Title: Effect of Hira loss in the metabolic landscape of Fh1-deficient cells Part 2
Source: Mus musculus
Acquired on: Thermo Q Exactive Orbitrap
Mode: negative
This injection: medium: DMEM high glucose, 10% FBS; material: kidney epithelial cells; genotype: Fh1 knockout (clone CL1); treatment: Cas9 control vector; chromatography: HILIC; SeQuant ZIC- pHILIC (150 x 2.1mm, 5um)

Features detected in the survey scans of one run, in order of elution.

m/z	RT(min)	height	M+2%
417.021	12.93	2.3e5	-
545.969	12.93	1.5e5	-
252.491	12.93	1.3e5	-
126.500	12.93	1.1e5	-
139.007	12.93	1.0e5	-
209.030	12.93	9.1e4	-
587.979	12.93	8.6e4	-
516.973	12.95	1.6e5	-
145.123	12.95	1.3e5	-
264.474	12.95	1.3e5	-
382.551	12.95	1.1e5	-
565.961	12.95	1.1e5	-
852.110	12.95	8.7e4	-
117.056	12.97	1.4e5	-
358.948	12.97	1.1e5	-
137.024	12.97	1.1e5	-
199.098	12.97	9.4e4	-
308.978	12.97	8.6e4	-
288.132	12.99	1.2e6	-
84.009	12.99	7.5e5	-
766.020	12.99	4.8e5	-
145.062	12.99	2.1e5	-
386.109	12.99	1.7e5	-
552.954	12.99	1.5e5	-
532.030	12.99	1.1e5	-
104.035	12.99	1.1e5	-
626.937	12.99	9.8e4	-
199.001	12.99	8.9e4	-
454.977	13.01	7.9e5	-
519.052	13.01	5.3e5	-
356.990	13.01	4.9e5	-
373.100	13.01	4.2e5	-
219.563	13.01	2.3e5	-
476.959	13.01	1.4e5	-
840.047	13.01	1.2e5	-
118.999	13.01	1.0e5	-
471.077	13.01	8.9e4	-
111.045	13.01	8.5e4	-
742.070	13.03	5.7e5	-
440.133	13.03	2.6e5	-
309.507	13.03	1.8e5	-
445.016	13.03	1.8e5	-
149.009	13.03	1.3e5	-
216.981	13.05	5.4e5	-
574.937	13.05	1.1e5	-
115.040	13.07	5.1e5	-
103.999	13.07	3.6e5	-
117.019	13.09	9.5e5	-
625.948	13.09	4.8e5	-
303.083	13.09	2.7e5	-
96.973	13.09	1.3e5	-
219.184	13.09	9.0e4	-
165.019	13.11	5.3e5	-
610.800	13.11	1.1e5	-
143.035	13.11	1.0e5	-
349.055	13.13	3.0e5	-
447.032	13.13	9.4e4	-
504.012	13.16	1.7e5	-
205.035	13.16	1.3e5	-
84.009	13.18	7.8e5	-
412.883	13.18	5.9e5	-
80.965	13.18	2.9e5	-
406.035	13.18	1.2e5	-
117.019	13.20	9.0e5	-
434.865	13.20	1.1e5	-
402.011	13.22	8.3e5	-
194.928	13.22	2.3e5	-
510.860	13.22	1.8e5	-
532.842	13.22	1.5e5	-
96.974	13.22	9.9e4	-
608.837	13.22	8.9e4	-
630.819	13.22	8.9e4	-
380.940	13.24	2.2e5	-
338.067	13.24	2.0e5	-
499.988	13.24	9.8e4	-
178.884	13.26	3.0e5	-
194.900	13.26	1.5e5	-
97.041	13.26	1.1e5	-
284.911	13.28	3.7e5	-
100.041	13.28	1.4e5	-
145.062	13.28	1.2e5	-
136.962	13.28	8.9e4	-
78.959	13.30	9.4e5	-
370.979	13.30	6.3e5	-
289.068	13.30	2.8e5	-
197.895	13.30	2.6e5	-
431.978	13.30	2.5e5	-
387.046	13.30	1.5e5	-
551.937	13.30	1.3e5	-
98.025	13.32	7.8e5	-
334.001	13.32	7.1e5	-
218.013	13.32	6.3e5	-
422.017	13.32	5.5e5	-
355.983	13.32	3.6e5	-
453.960	13.32	2.4e5	-
333.991	13.32	2.4e5	-
127.077	13.32	2.1e5	-
258.005	13.32	2.0e5	-
148.991	13.32	1.7e5	-
120.013	13.32	1.4e5	-
